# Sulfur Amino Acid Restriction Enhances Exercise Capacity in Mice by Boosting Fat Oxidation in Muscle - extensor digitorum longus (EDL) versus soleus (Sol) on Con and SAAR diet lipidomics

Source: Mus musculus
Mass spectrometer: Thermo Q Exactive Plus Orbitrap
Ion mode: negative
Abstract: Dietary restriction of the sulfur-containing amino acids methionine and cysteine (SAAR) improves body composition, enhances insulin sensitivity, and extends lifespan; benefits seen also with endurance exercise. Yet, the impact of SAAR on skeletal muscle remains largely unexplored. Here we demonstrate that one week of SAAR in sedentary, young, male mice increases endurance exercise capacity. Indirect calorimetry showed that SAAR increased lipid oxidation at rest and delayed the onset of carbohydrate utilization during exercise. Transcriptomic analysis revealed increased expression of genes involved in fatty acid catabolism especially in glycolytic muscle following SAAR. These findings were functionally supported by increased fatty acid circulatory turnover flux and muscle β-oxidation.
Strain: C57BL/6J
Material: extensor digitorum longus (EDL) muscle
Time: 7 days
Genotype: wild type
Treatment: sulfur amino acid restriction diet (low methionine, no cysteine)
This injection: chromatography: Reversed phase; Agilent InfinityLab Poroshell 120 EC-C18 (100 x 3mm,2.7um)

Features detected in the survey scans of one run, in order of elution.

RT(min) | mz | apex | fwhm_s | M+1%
9.71 | 425.231 | 1.7e5 | 18 | -
9.71 | 623.409 | 1.7e5 | 11 | -
9.71 | 331.227 | 1.6e5 | 14 | -
9.71 | 466.398 | 1.6e5 | 8 | -
9.71 | 287.201 | 1.5e5 | 14 | -
9.71 | 375.234 | 1.4e5 | 15 | -
9.71 | 714.517 | 1.4e5 | 11 | -
9.71 | 557.479 | 1.3e5 | 6 | -
9.71 | 528.390 | 1.3e5 | 19 | -
9.71 | 978.567 | 1.3e5 | 15 | -
9.73 | 289.217 | 6.8e5 | 14 | 24
9.73 | 379.247 | 3.0e5 | 8 | -
9.73 | 387.291 | 2.4e5 | 18 | -
9.73 | 701.391 | 2.2e5 | 14 | -
9.73 | 631.494 | 2.2e5 | 10 | -
9.73 | 848.566 | 2.2e5 | 28 | -
9.73 | 772.474 | 1.6e5 | 8 | -
9.73 | 623.490 | 1.6e5 | 17 | -
9.73 | 871.517 | 1.3e5 | 17 | -
9.73 | 467.279 | 1.2e5 | 8 | -
9.73 | 927.813 | 1.2e5 | 6 | -
9.76 | 275.202 | 5.1e5 | 15 | -
9.76 | 351.290 | 4.5e5 | 17 | 19
9.76 | 810.492 | 4.1e5 | 47 | 53
9.76 | 569.458 | 1.9e5 | 14 | -
9.76 | 453.179 | 1.5e5 | 11 | -
9.76 | 529.425 | 1.5e5 | 7 | -
9.76 | 664.965 | 1.4e5 | 28 | -
9.76 | 531.429 | 1.3e5 | 6 | -
9.76 | 311.223 | 1.3e5 | 14 | -
9.76 | 373.239 | 1.3e5 | 21 | -
9.76 | 257.103 | 1.2e5 | 14 | -
9.78 | 227.094 | 5.5e5 | 7 | -
9.78 | 685.396 | 3.7e5 | 21 | -
9.78 | 551.409 | 2.0e5 | 7 | -
9.78 | 477.394 | 1.7e5 | 25 | -
9.78 | 229.144 | 1.6e5 | 13 | -
9.78 | 597.400 | 1.4e5 | 21 | -
9.78 | 740.617 | 1.1e5 | 10 | -
9.80 | 669.510 | 3.2e5 | 17 | 45
